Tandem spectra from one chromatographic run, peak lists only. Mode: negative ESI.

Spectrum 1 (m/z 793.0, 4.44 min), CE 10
mz:439.1 ab:40
mz:566.9 ab:47
mz:586.9 ab:29
mz:592.9 ab:35
mz:598.9 ab:27
mz:608.9 ab:43
mz:612.9 ab:31
mz:626.9 ab:32
mz:653.0 ab:46
mz:692.8 ab:33
mz:713.0 ab:40
mz:752.9 ab:27
mz:772.9 ab:40
mz:792.9 ab:100

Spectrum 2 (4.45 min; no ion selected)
mz:320.0 ab:4
mz:336.4 ab:3
mz:344.6 ab:2
mz:359.1 ab:11
mz:374.8 ab:3
mz:408.4 ab:3
mz:430.7 ab:8
mz:447.0 ab:9
mz:464.8 ab:3
mz:480.1 ab:20
mz:490.4 ab:13
mz:531.2 ab:5
mz:540.6 ab:100
mz:553.4 ab:3

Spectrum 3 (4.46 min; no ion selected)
mz:301.5 ab:9
mz:314.4 ab:3
mz:340.8 ab:10
mz:344.6 ab:2
mz:354.7 ab:3
mz:359.2 ab:7
mz:380.8 ab:3
mz:419.8 ab:5
mz:445.1 ab:5
mz:452.1 ab:5
mz:480.3 ab:31
mz:490.4 ab:5
mz:540.3 ab:100
mz:557.4 ab:2

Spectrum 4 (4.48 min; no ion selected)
mz:321.6 ab:1
mz:359.3 ab:7
mz:370.2 ab:1
mz:378.8 ab:3
mz:387.0 ab:3
mz:405.0 ab:6
mz:418.6 ab:3
mz:445.3 ab:6
mz:454.9 ab:8
mz:480.6 ab:16
mz:507.5 ab:5
mz:520.0 ab:2
mz:540.4 ab:100
mz:632.8 ab:2

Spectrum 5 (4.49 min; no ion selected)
mz:301.8 ab:1
mz:313.2 ab:2
mz:320.7 ab:5
mz:359.1 ab:4
mz:391.8 ab:1
mz:400.2 ab:2
mz:405.6 ab:2
mz:418.0 ab:5
mz:427.1 ab:1
mz:452.0 ab:2
mz:480.4 ab:19
mz:490.3 ab:2
mz:534.0 ab:3
mz:540.4 ab:100

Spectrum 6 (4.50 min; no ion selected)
mz:314.6 ab:1
mz:320.6 ab:8
mz:341.9 ab:4
mz:358.4 ab:5
mz:403.6 ab:3
mz:418.5 ab:3
mz:428.6 ab:6
mz:444.5 ab:9
mz:451.9 ab:6
mz:480.4 ab:18
mz:491.8 ab:2
mz:531.9 ab:3
mz:540.2 ab:100
mz:751.0 ab:2

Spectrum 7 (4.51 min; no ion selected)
mz:338.0 ab:2
mz:343.0 ab:2
mz:358.9 ab:5
mz:367.0 ab:2
mz:399.6 ab:3
mz:408.0 ab:1
mz:444.5 ab:1
mz:462.0 ab:1
mz:480.4 ab:13
mz:512.0 ab:2
mz:540.3 ab:100
mz:778.0 ab:2

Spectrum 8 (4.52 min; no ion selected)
mz:322.7 ab:13
mz:340.8 ab:3
mz:358.9 ab:10
mz:379.1 ab:4
mz:402.0 ab:2
mz:444.1 ab:2
mz:452.2 ab:2
mz:466.6 ab:5
mz:480.2 ab:31
mz:490.7 ab:4
mz:532.0 ab:7
mz:540.3 ab:100
mz:575.2 ab:3
mz:755.5 ab:3

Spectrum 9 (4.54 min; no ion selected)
mz:319.8 ab:3
mz:343.0 ab:5
mz:359.5 ab:4
mz:380.4 ab:1
mz:398.6 ab:2
mz:444.1 ab:6
mz:451.6 ab:1
mz:463.1 ab:4
mz:480.1 ab:15
mz:491.9 ab:6
mz:531.1 ab:1
mz:540.4 ab:100
mz:653.9 ab:4

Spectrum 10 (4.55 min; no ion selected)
mz:314.0 ab:3
mz:339.7 ab:2
mz:358.8 ab:12
mz:379.1 ab:6
mz:387.5 ab:1
mz:399.0 ab:7
mz:444.1 ab:13
mz:480.2 ab:11
mz:490.0 ab:6
mz:511.4 ab:2
mz:530.6 ab:3
mz:540.3 ab:100
mz:687.0 ab:1

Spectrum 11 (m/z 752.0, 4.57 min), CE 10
mz:316.4 ab:100
mz:319.0 ab:26
mz:412.9 ab:26
mz:477.9 ab:35
mz:502.7 ab:26
mz:527.9 ab:33
mz:565.9 ab:33
mz:588.0 ab:26
mz:591.9 ab:26
mz:611.9 ab:35
mz:651.9 ab:34
mz:711.9 ab:34
mz:731.9 ab:77
mz:751.9 ab:70

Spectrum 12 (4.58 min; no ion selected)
mz:303.0 ab:3
mz:322.2 ab:8
mz:343.5 ab:4
mz:368.5 ab:5
mz:386.0 ab:3
mz:393.1 ab:7
mz:399.1 ab:6
mz:428.0 ab:8
mz:444.1 ab:9
mz:459.4 ab:3
mz:480.3 ab:27
mz:489.6 ab:4
mz:531.0 ab:6
mz:540.2 ab:100

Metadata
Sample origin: Mus musculus
Instrument: ABI Sciex 5500 QTrap
This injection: material: embryonic eye lens; genotype: Gpx4 knockout; method: precursor scan 255, negative mode, C18; time: embryonic day 18.5; sample source: Eye lens tissue; chromatography: Reversed phase; Thermo Accucore C18 (100 x 4.6mm, 2um)
Project: Deficiency in glutathione peroxidase 4 (GPX4) results in abnormal lens development and newborn cataract
Repository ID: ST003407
